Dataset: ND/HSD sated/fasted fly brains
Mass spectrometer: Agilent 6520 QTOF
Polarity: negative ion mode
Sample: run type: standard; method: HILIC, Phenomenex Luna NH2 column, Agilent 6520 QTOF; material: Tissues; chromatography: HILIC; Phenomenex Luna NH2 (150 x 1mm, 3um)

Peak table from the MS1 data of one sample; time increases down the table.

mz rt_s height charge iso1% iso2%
580.813 1816 1.1e3 - - -
314.908 1816 9.9e2 - - -
655.785 1816 5.8e2 - - -
560.802 1817 7.3e2 - - -
155.061 1817 5.8e2 - - -
353.859 1817 5.3e2 - - -
502.838 1818 6.5e2 - - -
209.069 1818 5.3e2 - - -
276.931 1818 5.2e2 - - -
177.041 1819 8.0e2 - - -
115.077 1820 7.7e2 - - -
448.991 1820 6.9e2 - - -
477.842 1821 9.9e2 - - -
413.822 1821 9.7e2 - - -
174.058 1821 7.3e2 - - -
1015.987 1821 6.4e2 - - -
657.795 1822 7.3e2 - - -
137.936 1823 7.5e2 - - -
196.907 1823 6.1e2 - - -
1031.983 1823 6.0e2 - - -
691.972 1824 1.1e3 - - -
439.873 1824 8.8e2 - - -
293.175 1824 5.6e2 - - -
366.889 1825 5.5e2 - - -
380.906 1827 1.1e3 - - -
339.897 1827 6.8e2 - - -
283.265 1828 1.3e3 - - -
120.038 1828 6.6e2 - - -
554.817 1828 6.2e2 - - -
613.786 1828 6.1e2 - - -
195.033 1829 6.0e2 - - -
233.045 1830 9.0e2 - - -
358.879 1830 8.9e2 - - -
371.868 1830 5.8e2 - - -
356.996 1831 1.2e3 - - -
260.920 1831 7.7e2 - - -
490.802 1831 7.2e2 - - -
1042.040 1831 6.0e2 - - -
416.874 1832 8.8e2 - - -
227.202 1832 8.1e2 - - -
442.865 1832 7.5e2 - - -
193.056 1833 7.0e2 - - -
199.170 1834 7.6e2 - - -
657.786 1834 6.5e2 - - -
129.091 1834 5.7e2 - - -
374.855 1835 5.5e2 - - -
339.900 1835 5.2e2 - - -
630.790 1835 5.1e2 - - -
186.974 1836 1.0e3 - - -
212.913 1836 7.6e2 - - -
312.979 1836 6.2e2 - - -
272.880 1836 5.9e2 - - -
285.045 1837 1.2e3 - - -
294.892 1837 9.9e2 - - -
434.972 1837 6.9e2 - - -
233.046 1838 9.3e2 - - -
478.839 1838 5.8e2 - - -
313.907 1838 5.6e2 - - -
196.903 1839 7.7e2 - - -
439.879 1839 7.3e2 - - -
439.875 1840 9.6e2 - - -
214.913 1840 9.0e2 - - -
285.098 1841 1.3e3 - - -
519.849 1841 1.2e3 - - -
116.997 1841 5.4e2 - - -
193.054 1842 8.9e2 - - -
339.897 1842 6.6e2 - - -
176.929 1842 6.3e2 - - -
682.796 1842 5.5e2 - - -
672.750 1842 5.1e2 - - -
358.879 1843 7.1e2 - - -
657.791 1843 5.4e2 - - -
209.065 1843 5.3e2 - - -
537.808 1844 7.1e2 - - -
168.961 1844 5.8e2 - - -
233.048 1845 8.6e2 - - -
152.932 1845 8.3e2 - - -
501.837 1845 6.1e2 - - -
276.925 1845 5.6e2 - - -
168.964 1846 6.1e2 - - -
177.042 1847 1.0e3 - - -
209.071 1848 7.5e2 - - -
174.056 1848 6.5e2 - - -
311.908 1849 8.6e2 - - -
358.875 1849 7.6e2 - - -
434.974 1849 7.5e2 - - -
356.992 1850 1.1e3 - - -
413.853 1850 8.0e2 - - -
596.815 1850 5.6e2 - - -
259.922 1851 1.1e3 - - -
417.074 1851 7.8e2 - - -
441.874 1851 6.9e2 - - -
193.057 1852 8.0e2 - - -
260.918 1853 7.5e2 - - -
807.986 1853 7.4e2 - - -
501.836 1853 6.5e2 - - -
275.105 1853 5.1e2 - - -
253.021 1854 9.5e2 - - -
502.836 1854 5.4e2 - - -
314.905 1855 8.1e2 - - -
